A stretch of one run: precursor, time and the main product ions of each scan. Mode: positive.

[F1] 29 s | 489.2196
peak_list <- data.frame(productMz = c(72.0804, 120.0805, 132.0650, 136.0749, 166.0863, 195.0770, 196.0787, 223.0706, 224.0740, 228.1320, 232.1452, 276.1319, 294.1440, 322.1381),
  int = c(37, 183, 203, 43, 70, 505, 45, 999, 134, 38, 36, 36, 80, 98))

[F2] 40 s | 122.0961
peak_list <- data.frame(productMz = c(77.0376, 78.0400, 79.0532, 80.0558, 95.0485, 102.0473, 103.0540, 104.0586, 105.0444, 105.0693, 106.0712),
  int = c(530, 65, 414, 24, 238, 25, 695, 47, 306, 999, 44))

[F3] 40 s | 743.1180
peak_list <- data.frame(productMz = c(105.0696, 106.0736, 122.0956, 123.1011, 477.9868, 540.0013, 558.0157, 622.0287, 623.0345, 624.0349, 644.0092),
  int = c(163, 36, 165, 18, 13, 21, 12, 999, 140, 13, 55))

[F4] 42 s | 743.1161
peak_list <- data.frame(productMz = c(105.0700, 106.0715, 122.0965, 123.0983, 189.0270, 211.0077, 477.9849, 540.0068, 558.0067, 622.0295, 623.0332, 644.0051),
  int = c(190, 14, 194, 27, 12, 16, 13, 24, 14, 999, 148, 67))

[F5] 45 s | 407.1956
peak_list <- data.frame(productMz = c(84.0798, 101.0675, 104.0531, 106.0497, 110.0952, 120.0790, 128.1082, 129.1020, 155.1163, 159.0756, 173.1284, 174.1326, 201.1242, 207.0810),
  int = c(29, 33, 184, 42, 53, 29, 93, 53, 42, 114, 999, 140, 116, 118))

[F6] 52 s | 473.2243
peak_list <- data.frame(productMz = c(116.0700, 120.0436, 122.0610, 161.0711, 166.0509, 167.0841, 195.0771, 196.0791, 213.0864, 223.0718, 224.0744, 232.1422, 294.1462, 322.1402),
  int = c(171, 23, 31, 30, 23, 22, 688, 66, 41, 999, 126, 41, 92, 52))

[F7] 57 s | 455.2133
peak_list <- data.frame(productMz = c(116.0702, 188.0697, 195.0772, 196.0817, 213.0843, 223.0713, 224.0732, 232.1454, 294.1494, 322.1376),
  int = c(106, 70, 792, 79, 61, 999, 151, 51, 73, 67))

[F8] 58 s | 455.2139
peak_list <- data.frame(productMz = c(116.0699, 132.0639, 161.0670, 167.0841, 195.0762, 196.0799, 213.0894, 223.0702, 224.0733, 230.1125, 232.1477, 294.1479, 322.1353),
  int = c(101, 49, 53, 60, 736, 56, 67, 999, 99, 44, 51, 150, 94))

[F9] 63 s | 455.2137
peak_list <- data.frame(productMz = c(116.0710, 120.0443, 130.0870, 131.0509, 132.0655, 133.0725, 195.0771, 196.0803, 223.0706, 224.0726, 232.1407, 237.1261, 294.1478, 322.1407),
  int = c(95, 44, 25, 25, 44, 42, 999, 111, 891, 103, 41, 27, 48, 48))

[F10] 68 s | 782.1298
peak_list <- data.frame(productMz = c(143.0692, 144.0804, 145.0835, 161.1071, 162.1087, 622.0276, 623.0294),
  int = c(12, 999, 82, 215, 19, 176, 25))

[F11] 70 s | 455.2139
peak_list <- data.frame(productMz = c(116.0699, 120.0449, 122.0604, 161.0717, 166.0491, 167.0823, 195.0762, 196.0798, 213.0876, 223.0713, 224.0740, 232.1444, 294.1431, 322.1394),
  int = c(122, 29, 46, 20, 29, 18, 617, 83, 26, 999, 136, 31, 92, 63))

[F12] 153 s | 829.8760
peak_list <- data.frame(productMz = c(133.0527, 185.1274, 231.1348, 232.1380, 328.1493, 470.2150, 558.2767, 655.3264, 656.3438, 679.2983, 740.8599, 748.8532, 749.3496, 749.8519),
  int = c(40, 43, 999, 121, 40, 75, 61, 108, 43, 57, 51, 187, 142, 39))

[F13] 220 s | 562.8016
peak_list <- data.frame(productMz = c(70.0647, 120.0803, 172.0724, 183.1496, 186.1224, 214.1181, 215.1395, 216.1430, 217.0815, 241.0950, 259.1066, 370.1388, 371.1205, 503.1636),
  int = c(108, 50, 52, 109, 48, 63, 999, 159, 46, 55, 44, 43, 46, 68))

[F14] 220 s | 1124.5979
peak_list <- data.frame(productMz = c(173.0925, 189.0868, 215.1393, 425.2762, 426.2841, 601.2498, 666.2708, 683.3008, 684.3027, 700.3286, 701.3379, 910.4627, 911.4668, 1124.5970),
  int = c(177, 277, 564, 535, 125, 146, 151, 517, 149, 999, 282, 289, 210, 733))

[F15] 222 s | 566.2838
peak_list <- data.frame(productMz = c(86.0948, 120.0806, 121.0845, 137.0588, 151.0393, 152.0387, 179.0711, 179.1167, 259.1077, 272.1572, 277.1176, 390.2037, 485.1543, 503.1644),
  int = c(193, 999, 99, 102, 864, 105, 106, 108, 678, 90, 186, 101, 152, 333))

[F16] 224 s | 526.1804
peak_list <- data.frame(productMz = c(196.9438, 369.1754, 387.1844, 405.1971, 406.2008, 423.2090, 467.1409, 485.1537, 486.1571, 487.1500, 503.1635, 504.1663, 505.1644, 521.1733),
  int = c(23, 49, 74, 96, 26, 48, 32, 493, 118, 53, 999, 254, 101, 49))

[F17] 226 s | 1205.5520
peak_list <- data.frame(productMz = c(120.0795, 189.0871, 423.2006, 492.2306, 510.2378, 511.2443, 783.3499, 811.3535, 829.3598, 914.4421, 942.4417, 943.4471, 1029.4714, 1205.5544),
  int = c(125, 224, 150, 100, 97, 100, 107, 104, 158, 93, 176, 121, 116, 999))

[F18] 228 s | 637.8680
peak_list <- data.frame(productMz = c(86.0959, 136.0759, 171.1492, 175.1199, 199.1445, 199.1810, 200.1841, 213.1605, 227.1758, 228.1799, 256.1441, 284.1411, 326.2444, 344.1828),
  int = c(246, 138, 157, 125, 134, 811, 91, 86, 999, 155, 83, 97, 314, 97))

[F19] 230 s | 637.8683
peak_list <- data.frame(productMz = c(86.0962, 136.0756, 171.1497, 175.1191, 199.1452, 199.1814, 200.1839, 213.1617, 227.1763, 228.1794, 256.1446, 263.1400, 284.1419, 326.2442),
  int = c(248, 123, 137, 145, 114, 764, 112, 78, 999, 167, 92, 75, 99, 268))

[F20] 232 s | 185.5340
peak_list <- data.frame(productMz = c(84.9584, 118.0414, 137.0231, 138.0037, 147.0096, 152.0628, 153.0683, 156.0165, 160.0308, 165.0216, 169.0329, 174.0264, 181.0651, 183.0307),
  int = c(71, 93, 70, 83, 218, 233, 67, 180, 58, 513, 61, 999, 104, 141))

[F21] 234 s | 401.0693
peak_list <- data.frame(productMz = c(85.0280, 161.1315, 232.1167, 255.0668, 256.0701, 274.0404, 283.0439, 293.0144, 294.0201, 311.0240, 329.0341, 330.0398, 347.0452, 357.0280),
  int = c(107, 66, 72, 999, 167, 440, 343, 357, 64, 354, 492, 114, 68, 76))

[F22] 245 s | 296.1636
peak_list <- data.frame(productMz = c(96.0797, 110.0600, 124.0758, 125.0822, 136.0741, 164.0702, 211.1237, 212.1275, 225.1403, 270.1388, 271.1418, 282.1364, 283.1479, 285.1616),
  int = c(121, 378, 999, 434, 154, 366, 261, 95, 146, 110, 95, 80, 174, 490))

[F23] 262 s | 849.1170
peak_list <- data.frame(productMz = c(271.0610, 272.0663, 309.0116, 327.0214, 345.0278, 363.0424, 364.0450, 464.2815, 465.2887, 579.0624, 580.0665, 581.0647, 597.0734, 598.0742),
  int = c(853, 157, 225, 240, 263, 440, 121, 283, 62, 999, 291, 85, 602, 155))

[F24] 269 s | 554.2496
peak_list <- data.frame(productMz = c(105.0693, 132.0817, 181.1017, 481.2504, 500.2236, 503.2720, 536.2408, 537.2397, 551.3582, 552.3589, 554.2493),
  int = c(38, 38, 51, 48, 69, 38, 163, 73, 116, 42, 999))

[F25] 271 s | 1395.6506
peak_list <- data.frame(productMz = c(109.0269, 127.0395, 163.0614, 169.0499, 187.0620, 211.0614, 229.0720, 230.0784, 289.0935, 290.0975, 421.3490, 439.3605, 457.3761, 458.3661),
  int = c(33, 83, 73, 207, 101, 51, 388, 54, 999, 153, 69, 96, 82, 35))

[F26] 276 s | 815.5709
peak_list <- data.frame(productMz = c(325.2544, 335.2405, 336.2445, 353.2503, 354.2534, 355.2660, 371.2606, 372.2643, 373.2737, 389.2712, 390.2751, 391.2766, 407.2817, 408.2844),
  int = c(38, 130, 35, 478, 131, 129, 931, 268, 101, 999, 283, 39, 396, 100))

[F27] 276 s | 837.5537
peak_list <- data.frame(productMz = c(295.2268, 353.2483, 371.2599, 389.2684, 427.2498, 428.2557, 429.2646, 430.2680, 431.2756, 432.2812, 434.2635, 447.2750, 448.2796, 449.2839),
  int = c(19, 13, 29, 30, 79, 59, 999, 280, 93, 27, 16, 213, 56, 11))

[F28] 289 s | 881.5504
peak_list <- data.frame(productMz = c(147.1173, 235.1704, 337.2569, 355.2653, 356.2689, 357.2798, 358.2859, 371.2638, 373.2760, 374.2795, 391.2867, 493.2036, 511.2115, 529.2164),
  int = c(39, 32, 85, 800, 188, 180, 61, 30, 999, 228, 40, 45, 92, 62))

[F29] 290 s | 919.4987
peak_list <- data.frame(productMz = c(355.2599, 357.2802, 447.2678, 511.2074, 527.2026, 543.1948, 545.2129, 546.2119, 547.2065, 563.2248, 564.2321, 565.2264, 901.4921, 919.4952),
  int = c(102, 99, 121, 90, 108, 154, 999, 202, 93, 575, 209, 109, 90, 110))

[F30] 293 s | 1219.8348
peak_list <- data.frame(productMz = c(271.1724, 335.2404, 353.2516, 354.2545, 371.2617, 372.2651, 389.2724, 390.2758, 407.2834, 408.2870, 795.5469, 813.5574, 814.5612, 815.5649),
  int = c(51, 137, 796, 195, 415, 109, 999, 254, 242, 64, 58, 321, 164, 44))

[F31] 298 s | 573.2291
peak_list <- data.frame(productMz = c(166.0871, 167.0891, 180.1014, 283.0636, 284.0640, 291.1732, 420.1431, 430.1345, 431.1299, 448.1428, 449.1453, 450.1494, 457.3530, 571.2679),
  int = c(209, 35, 12, 209, 46, 33, 15, 17, 16, 999, 300, 46, 14, 28))

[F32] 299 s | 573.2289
peak_list <- data.frame(productMz = c(136.0747, 166.0858, 182.0816, 283.0617, 284.0691, 319.2456, 337.2561, 338.2631, 430.1354, 448.1431, 449.1459, 450.1467, 518.3321, 571.2567),
  int = c(43, 180, 116, 220, 50, 41, 112, 30, 35, 999, 260, 92, 95, 51))

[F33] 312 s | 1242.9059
peak_list <- data.frame(productMz = c(355.2660, 356.2685, 373.2767, 374.2810, 391.2869, 426.3242, 427.3277, 428.3321, 431.2798, 799.5771, 817.5871, 818.5906, 819.5933, 834.6118),
  int = c(417, 97, 905, 235, 133, 999, 264, 47, 120, 75, 517, 294, 76, 60))

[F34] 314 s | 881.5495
peak_list <- data.frame(productMz = c(195.1379, 245.1542, 337.2546, 339.2710, 340.2722, 355.2652, 356.2694, 357.2805, 358.2840, 359.2879, 373.2760, 374.2794, 375.2860, 391.2865),
  int = c(14, 22, 38, 47, 18, 999, 283, 540, 127, 17, 722, 194, 49, 32))

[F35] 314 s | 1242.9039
peak_list <- data.frame(productMz = c(355.2659, 356.2709, 373.2758, 374.2800, 391.2891, 426.3243, 427.3272, 431.2796, 799.5737, 817.5866, 818.5899, 819.5944, 834.6149, 839.5751),
  int = c(408, 101, 945, 238, 132, 999, 253, 110, 68, 472, 255, 65, 54, 50))

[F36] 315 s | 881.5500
peak_list <- data.frame(productMz = c(245.1543, 319.2433, 337.2542, 339.2724, 355.2653, 356.2697, 357.2809, 358.2834, 359.2897, 373.2759, 374.2793, 375.2862, 391.2878, 783.5853),
  int = c(27, 24, 32, 33, 999, 245, 489, 120, 22, 662, 161, 30, 28, 26))

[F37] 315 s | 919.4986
peak_list <- data.frame(productMz = c(357.2807, 358.2828, 405.3574, 423.3667, 511.2083, 527.1895, 529.2156, 543.1971, 545.2125, 546.2232, 547.2290, 563.2329, 822.5332, 919.4960),
  int = c(151, 40, 49, 42, 34, 41, 132, 61, 999, 161, 96, 104, 33, 250))

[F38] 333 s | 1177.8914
peak_list <- data.frame(productMz = c(195.1393, 243.2130, 339.2699, 340.2731, 357.2807, 358.2840, 359.2870, 375.2909, 376.2948, 377.2969, 749.5745, 750.5770),
  int = c(10, 17, 54, 14, 999, 259, 36, 286, 79, 10, 20, 11))

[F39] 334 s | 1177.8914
peak_list <- data.frame(productMz = c(243.2122, 339.2697, 340.2736, 357.2809, 358.2840, 359.2874, 375.2913, 376.2948, 377.2976, 749.5741),
  int = c(14, 52, 14, 999, 262, 33, 272, 72, 11, 17))

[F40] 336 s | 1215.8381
peak_list <- data.frame(productMz = c(413.2394, 431.2509, 449.2610, 805.5341, 806.5371, 821.5273, 823.5435, 824.5468, 825.5496, 826.5506, 841.5552, 842.5575, 843.5598, 1215.8380),
  int = c(23, 36, 20, 77, 38, 27, 999, 507, 148, 34, 159, 93, 23, 78))

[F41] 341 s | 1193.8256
peak_list <- data.frame(productMz = c(413.2684, 414.2722, 415.2751, 431.2790, 605.3986, 605.9019, 606.4010, 803.5458, 804.5496, 805.5526),
  int = c(999, 259, 38, 33, 32, 28, 12, 142, 80, 22))

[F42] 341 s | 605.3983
peak_list <- data.frame(productMz = c(309.2588, 310.2624, 355.2664, 373.2760, 392.2501, 392.7505, 401.2545, 401.7557, 402.2594, 410.2604, 410.7607, 429.2364, 447.2441, 605.3972),
  int = c(348, 116, 390, 150, 738, 343, 999, 543, 176, 472, 300, 145, 181, 122))

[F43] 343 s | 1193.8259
peak_list <- data.frame(productMz = c(411.2487, 412.2573, 413.1843, 413.2681, 414.2724, 415.2722, 431.2791, 432.2745, 801.5246, 803.5462, 804.5449, 805.5608),
  int = c(46, 16, 11, 999, 297, 43, 35, 15, 12, 110, 57, 22))

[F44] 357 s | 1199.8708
peak_list <- data.frame(productMz = c(357.2801, 415.2835, 416.2871, 417.2905, 433.2938, 434.2980, 608.4210, 608.9241, 807.5767, 808.5804, 809.5827),
  int = c(23, 999, 268, 41, 133, 34, 21, 15, 200, 112, 31))

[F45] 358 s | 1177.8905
peak_list <- data.frame(productMz = c(195.1385, 339.2695, 340.2729, 357.2802, 358.2835, 359.2867, 375.2905, 376.2940, 393.3012, 767.5844, 768.5879, 785.5951, 786.5984, 787.6021),
  int = c(20, 135, 35, 999, 548, 69, 372, 97, 43, 63, 33, 284, 166, 44))

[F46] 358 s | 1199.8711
peak_list <- data.frame(productMz = c(357.2803, 413.2677, 415.2837, 416.2873, 417.2906, 433.2943, 434.2980, 608.4213, 608.9227, 807.5768, 808.5798, 809.5825),
  int = c(23, 22, 999, 265, 40, 137, 35, 19, 16, 189, 106, 27))

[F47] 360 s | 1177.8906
peak_list <- data.frame(productMz = c(195.1385, 339.2697, 340.2729, 357.2803, 358.2836, 359.2867, 375.2906, 376.2940, 393.3010, 767.5840, 768.5871, 785.5948, 786.5984, 787.6016),
  int = c(19, 127, 32, 999, 513, 65, 341, 89, 39, 55, 29, 265, 146, 39))

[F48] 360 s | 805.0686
peak_list <- data.frame(productMz = c(357.2801, 358.2837, 375.2888, 410.3273, 413.2679, 414.2707, 415.2834, 416.2871, 417.2906, 433.2936, 434.2968, 608.4202, 608.9230, 609.4227),
  int = c(391, 100, 22, 23, 118, 33, 999, 195, 23, 130, 26, 66, 50, 21))

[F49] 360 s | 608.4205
peak_list <- data.frame(productMz = c(215.1817, 275.2009, 339.2702, 357.2800, 358.2831, 413.2369, 429.2319, 431.2485, 432.2526, 447.2451, 449.2594, 450.2636, 467.2694, 468.2709),
  int = c(52, 52, 37, 999, 289, 71, 37, 381, 96, 44, 375, 102, 139, 52))

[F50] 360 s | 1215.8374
peak_list <- data.frame(productMz = c(357.2824, 431.2548, 432.2604, 449.2588, 821.5239, 822.5313, 823.5419, 824.5453, 825.5498, 826.5467, 827.5403),
  int = c(11, 72, 21, 23, 50, 32, 999, 494, 143, 25, 21))

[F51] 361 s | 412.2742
peak_list <- data.frame(productMz = c(121.1007, 133.1004, 135.1173, 147.1170, 149.1331, 161.1335, 175.1477, 215.1792, 221.1548, 247.1705, 261.1856, 357.2794, 358.2834, 395.2268),
  int = c(101, 108, 159, 159, 123, 150, 104, 137, 113, 112, 127, 999, 204, 105))

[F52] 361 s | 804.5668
peak_list <- data.frame(productMz = c(339.2702, 357.2799, 358.2835, 412.2760, 413.2673, 414.2710, 415.2833, 416.2871, 433.2934, 434.2964, 449.2602, 608.4193, 608.9227, 609.4224),
  int = c(21, 426, 111, 20, 228, 53, 999, 181, 133, 21, 22, 60, 50, 24))

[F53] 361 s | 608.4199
peak_list <- data.frame(productMz = c(215.1803, 247.1687, 261.1857, 357.2799, 358.2832, 359.2852, 413.2400, 429.2324, 431.2487, 432.2515, 447.2414, 449.2598, 450.2624, 467.2700),
  int = c(47, 44, 43, 999, 287, 45, 89, 71, 327, 95, 106, 371, 94, 145))

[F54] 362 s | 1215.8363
peak_list <- data.frame(productMz = c(357.2816, 431.2561, 432.2601, 447.2455, 449.2601, 467.2707, 627.3940, 821.5253, 822.5309, 823.5416, 824.5447, 825.5483, 826.5488, 827.5401),
  int = c(21, 64, 21, 11, 28, 14, 16, 100, 58, 999, 523, 143, 25, 22))

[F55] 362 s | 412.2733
peak_list <- data.frame(productMz = c(121.0996, 133.1007, 135.1171, 147.1168, 149.1320, 161.1331, 201.1638, 215.1800, 247.1710, 261.1860, 357.2796, 358.2843, 395.2256, 397.3106),
  int = c(102, 126, 175, 174, 138, 191, 109, 156, 180, 128, 999, 216, 102, 137))

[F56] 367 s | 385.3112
peak_list <- data.frame(productMz = c(85.0275, 93.0694, 107.0848, 144.1029, 145.1035, 159.1138, 213.1619, 215.1821, 227.1790, 253.1947, 327.2527, 328.2560, 365.3228, 366.3194),
  int = c(999, 54, 85, 123, 94, 80, 78, 67, 93, 68, 230, 70, 135, 103))

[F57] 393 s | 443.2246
peak_list <- data.frame(productMz = c(402.1970, 403.2025, 404.1939, 420.2103, 421.2144, 422.2004, 438.2142),
  int = c(791, 189, 52, 999, 283, 117, 63))

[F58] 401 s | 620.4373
peak_list <- data.frame(productMz = c(289.9440, 291.9402, 331.9523, 351.9603, 353.9560, 393.9735, 413.9767, 415.9730, 455.9871, 475.9944, 477.9904, 540.0070, 541.0090, 558.0157),
  int = c(44, 55, 112, 64, 46, 203, 147, 110, 162, 243, 360, 999, 107, 286))

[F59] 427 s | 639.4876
peak_list <- data.frame(productMz = c(321.2107, 322.2097, 339.2208, 340.2277, 341.2212, 342.2274, 343.2168, 357.2312, 358.2348, 359.2341, 361.2272, 375.2422, 376.2469, 639.4841),
  int = c(236, 37, 775, 176, 28, 29, 47, 999, 190, 65, 29, 498, 53, 272))

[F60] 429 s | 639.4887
peak_list <- data.frame(productMz = c(321.2102, 322.2141, 337.1031, 339.2205, 340.2265, 341.2294, 343.2146, 357.2317, 358.2328, 359.2390, 361.2283, 375.2433, 376.2450, 639.4828),
  int = c(182, 57, 31, 850, 171, 31, 26, 999, 231, 24, 27, 403, 98, 299))

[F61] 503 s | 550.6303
peak_list <- data.frame(productMz = c(167.0548, 207.0318, 223.0630, 225.0412, 266.9985, 281.0506, 285.0114, 299.0624, 341.0148, 355.0694, 356.0678, 359.0453, 371.0979, 550.6313),
  int = c(97, 85, 533, 223, 205, 212, 260, 395, 52, 911, 196, 58, 164, 999))

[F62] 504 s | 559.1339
peak_list <- data.frame(productMz = c(223.0617, 224.0658, 225.0624, 266.9999, 268.9962, 281.0506, 283.0497, 287.0063, 301.0598, 355.0679, 356.0690, 357.0691, 358.0631, 559.1312),
  int = c(142, 55, 141, 54, 54, 60, 67, 52, 86, 58, 69, 150, 80, 999))

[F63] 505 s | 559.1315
peak_list <- data.frame(productMz = c(223.0628, 224.0640, 225.0581, 227.0404, 281.0511, 285.0105, 287.0096, 299.0667, 301.0639, 356.0705, 357.0648, 358.0642, 373.0985, 559.1311),
  int = c(123, 84, 102, 50, 51, 54, 68, 80, 81, 57, 183, 49, 57, 999))

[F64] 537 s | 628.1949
peak_list <- data.frame(productMz = c(149.0450, 223.0634, 225.0449, 266.9992, 281.0524, 285.0104, 299.0625, 341.0178, 355.0702, 356.0713, 357.0700, 359.0268, 371.1018, 429.0889),
  int = c(118, 629, 155, 108, 253, 336, 335, 110, 999, 350, 112, 250, 153, 129))

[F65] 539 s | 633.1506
peak_list <- data.frame(productMz = c(73.0473, 223.0649, 225.0597, 266.9985, 285.0086, 287.0076, 300.0650, 301.0610, 355.0698, 356.0707, 357.0680, 358.0628, 373.1011, 633.1500),
  int = c(40, 44, 58, 38, 70, 50, 48, 57, 122, 104, 167, 38, 43, 999))

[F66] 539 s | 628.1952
peak_list <- data.frame(productMz = c(223.0638, 224.0649, 225.0444, 266.9998, 281.0517, 285.0100, 299.0627, 300.0645, 341.0187, 355.0703, 356.0703, 357.0683, 359.0292, 371.1000),
  int = c(446, 149, 234, 175, 178, 359, 434, 112, 119, 999, 399, 198, 243, 223))

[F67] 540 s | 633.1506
peak_list <- data.frame(productMz = c(223.0653, 225.0609, 268.9947, 285.0133, 286.0113, 299.0635, 301.0576, 343.0132, 355.0697, 356.0706, 357.0700, 358.0691, 431.0874, 633.1487),
  int = c(83, 133, 59, 83, 43, 76, 82, 47, 161, 149, 248, 58, 60, 999))

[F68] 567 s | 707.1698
peak_list <- data.frame(productMz = c(223.0624, 225.0622, 281.0519, 285.0098, 299.0597, 343.0151, 355.0691, 356.0704, 357.0674, 359.0275, 361.0292, 372.1039, 373.0963, 707.1686),
  int = c(40, 51, 29, 32, 50, 31, 108, 54, 122, 46, 29, 29, 36, 999))

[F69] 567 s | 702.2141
peak_list <- data.frame(productMz = c(223.0631, 225.0452, 281.0499, 285.0095, 297.0807, 299.0614, 341.0186, 355.0697, 356.0705, 357.0693, 359.0284, 360.0279, 371.1006, 429.0867),
  int = c(418, 133, 168, 236, 138, 330, 165, 999, 425, 196, 359, 158, 235, 248))

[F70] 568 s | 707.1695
peak_list <- data.frame(productMz = c(223.0651, 225.0593, 282.0527, 287.0087, 299.0633, 301.0584, 355.0702, 356.0704, 357.0699, 358.0661, 359.0226, 361.0262, 373.0982, 707.1697),
  int = c(92, 43, 39, 45, 66, 65, 104, 80, 121, 46, 33, 51, 48, 999))

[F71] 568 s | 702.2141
peak_list <- data.frame(productMz = c(223.0633, 225.0449, 281.0535, 285.0103, 297.0829, 299.0612, 300.0638, 341.0185, 355.0696, 356.0711, 357.0674, 359.0293, 371.1020, 429.0877),
  int = c(438, 163, 187, 251, 148, 374, 143, 179, 999, 367, 179, 416, 268, 211))

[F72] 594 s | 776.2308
peak_list <- data.frame(productMz = c(223.0629, 281.0505, 285.0067, 297.0830, 299.0615, 300.0632, 341.0162, 355.0704, 356.0707, 357.0675, 359.0310, 371.0999, 372.1041, 429.0891),
  int = c(215, 181, 159, 135, 403, 120, 114, 999, 334, 159, 306, 324, 127, 217))

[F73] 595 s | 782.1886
peak_list <- data.frame(productMz = c(223.0629, 281.0522, 285.0095, 301.0585, 355.0701, 356.0719, 357.0701, 358.0693, 359.0645, 361.0264, 372.1081, 373.1008, 431.0917, 782.1897),
  int = c(38, 35, 75, 50, 79, 76, 170, 68, 39, 47, 33, 32, 39, 999))

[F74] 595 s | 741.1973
peak_list <- data.frame(productMz = c(147.0663, 149.0444, 167.0549, 225.0423, 239.0961, 281.0510, 299.0618, 300.0624, 301.0597, 341.0203, 344.9807, 355.0697, 359.0273, 415.0373),
  int = c(203, 329, 180, 250, 231, 414, 999, 238, 177, 260, 156, 269, 427, 333))

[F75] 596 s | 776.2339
peak_list <- data.frame(productMz = c(73.0471, 223.0633, 281.0504, 285.0114, 299.0623, 300.0620, 341.0166, 355.0699, 356.0708, 357.0685, 359.0292, 360.0292, 371.0994, 429.0893),
  int = c(104, 304, 177, 216, 455, 120, 197, 999, 383, 204, 393, 146, 301, 207))

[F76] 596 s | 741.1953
peak_list <- data.frame(productMz = c(147.0652, 149.0459, 167.0556, 225.0441, 239.0944, 281.0513, 299.0617, 300.0635, 301.0591, 341.0182, 344.9774, 355.0711, 359.0283, 415.0350),
  int = c(239, 368, 232, 214, 291, 528, 999, 269, 216, 226, 205, 269, 535, 267))

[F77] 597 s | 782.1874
peak_list <- data.frame(productMz = c(223.0659, 281.0508, 299.0611, 301.0597, 355.0703, 356.0710, 357.0708, 358.0713, 359.0592, 361.0239, 373.0984, 374.1017, 431.0912, 782.1873),
  int = c(36, 55, 70, 61, 123, 102, 126, 63, 58, 72, 68, 38, 42, 999))

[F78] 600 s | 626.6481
peak_list <- data.frame(productMz = c(190.8992, 289.9397, 355.0708, 416.9760, 476.9991, 477.9899, 478.9890, 541.0089, 542.0131, 560.0181, 622.0287, 623.0308, 624.0330, 625.0402),
  int = c(39, 34, 36, 45, 35, 42, 57, 139, 69, 44, 65, 999, 697, 67))

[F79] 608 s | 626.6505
peak_list <- data.frame(productMz = c(190.9031, 352.9596, 393.9697, 394.9757, 415.9834, 477.9876, 478.9896, 540.0034, 541.0089, 542.0058, 559.0169, 623.0324, 624.0340, 625.0430),
  int = c(37, 29, 51, 30, 30, 59, 75, 30, 213, 86, 50, 999, 734, 75))

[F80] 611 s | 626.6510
peak_list <- data.frame(productMz = c(289.9427, 355.0729, 394.9709, 416.9782, 456.9942, 477.9884, 478.9919, 541.0110, 542.0066, 560.0275, 622.0194, 623.0312, 624.0318, 625.0405),
  int = c(36, 51, 34, 39, 43, 57, 36, 145, 53, 55, 34, 999, 650, 98))

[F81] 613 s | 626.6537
peak_list <- data.frame(productMz = c(190.9039, 299.0619, 355.0690, 393.9727, 477.0018, 477.9925, 478.9940, 541.0079, 542.0100, 559.0206, 622.0319, 623.0327, 624.0326, 625.0325),
  int = c(70, 60, 66, 45, 42, 67, 85, 167, 108, 87, 42, 999, 839, 71))

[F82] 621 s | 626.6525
peak_list <- data.frame(productMz = c(190.8997, 285.0108, 414.9761, 456.9958, 476.9965, 477.9906, 478.9904, 540.0012, 541.0104, 542.0081, 622.0289, 623.0327, 624.0339, 625.0367),
  int = c(52, 31, 31, 30, 30, 35, 42, 49, 122, 52, 67, 999, 737, 111))

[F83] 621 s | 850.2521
peak_list <- data.frame(productMz = c(223.0638, 281.0499, 285.0105, 299.0623, 300.0612, 341.0202, 355.0703, 356.0725, 357.0703, 359.0303, 371.0997, 372.1023, 429.0892, 445.1178),
  int = c(216, 178, 126, 319, 112, 118, 999, 337, 267, 240, 401, 191, 224, 182))

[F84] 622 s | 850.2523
peak_list <- data.frame(productMz = c(223.0633, 281.0510, 285.0106, 299.0620, 300.0624, 341.0168, 355.0702, 356.0708, 357.0686, 359.0297, 371.1004, 372.1042, 429.0889, 430.0899),
  int = c(230, 115, 154, 276, 91, 136, 999, 322, 210, 261, 311, 126, 193, 90))

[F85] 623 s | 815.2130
peak_list <- data.frame(productMz = c(149.0436, 221.0852, 225.0437, 239.0954, 281.0522, 285.0136, 299.0611, 300.0641, 341.0168, 355.0698, 356.0695, 357.0683, 359.0309, 415.0369),
  int = c(190, 236, 176, 316, 217, 163, 636, 159, 157, 999, 455, 233, 269, 198))

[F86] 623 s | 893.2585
peak_list <- data.frame(productMz = c(149.0450, 221.0836, 223.0647, 281.0517, 285.0090, 299.0613, 355.0695, 356.0703, 357.0668, 359.0297, 371.1004, 372.1037, 429.0892, 430.0940),
  int = c(100, 107, 148, 145, 144, 260, 999, 375, 271, 303, 175, 90, 189, 103))

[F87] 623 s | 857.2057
peak_list <- data.frame(productMz = c(167.0540, 190.9015, 285.0081, 300.0706, 355.0717, 356.0728, 357.0681, 358.0650, 359.0711, 361.0300, 371.1012, 375.0999, 855.2057, 857.2073),
  int = c(47, 60, 80, 46, 123, 104, 130, 72, 56, 57, 64, 47, 999, 606))

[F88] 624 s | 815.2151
peak_list <- data.frame(productMz = c(73.0466, 149.0435, 167.0551, 221.0828, 225.0445, 239.0946, 281.0505, 285.0103, 299.0624, 300.0622, 355.0705, 356.0691, 357.0716, 359.0303),
  int = c(196, 254, 218, 302, 220, 596, 276, 356, 796, 203, 999, 451, 274, 278))

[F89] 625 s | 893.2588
peak_list <- data.frame(productMz = c(223.0640, 281.0511, 299.0616, 355.0694, 356.0724, 357.0673, 359.0299, 360.0281, 371.1006, 372.1005, 415.0384, 429.0909, 430.0933, 445.1208),
  int = c(144, 109, 219, 999, 326, 102, 216, 110, 239, 84, 135, 161, 96, 87))

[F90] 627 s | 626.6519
peak_list <- data.frame(productMz = c(190.9030, 351.9590, 456.9976, 476.9979, 477.9932, 478.9957, 540.0046, 541.0084, 542.0113, 559.0213, 622.0247, 623.0328, 624.0350, 625.0333),
  int = c(45, 35, 43, 45, 39, 69, 35, 119, 54, 49, 62, 999, 779, 107))

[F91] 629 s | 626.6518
peak_list <- data.frame(productMz = c(190.9010, 289.9420, 416.9684, 456.9914, 475.9925, 477.9911, 478.9971, 540.0044, 541.0082, 542.0118, 559.0174, 623.0319, 624.0356, 625.0336),
  int = c(50, 37, 40, 52, 47, 37, 38, 50, 156, 64, 68, 999, 674, 118))

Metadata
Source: Acinonyx jubatus
Acquired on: maXis
Preparation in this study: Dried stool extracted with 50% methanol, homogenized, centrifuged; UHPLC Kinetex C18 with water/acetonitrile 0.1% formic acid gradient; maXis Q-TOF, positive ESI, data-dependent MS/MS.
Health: healthy
Material: feces
Data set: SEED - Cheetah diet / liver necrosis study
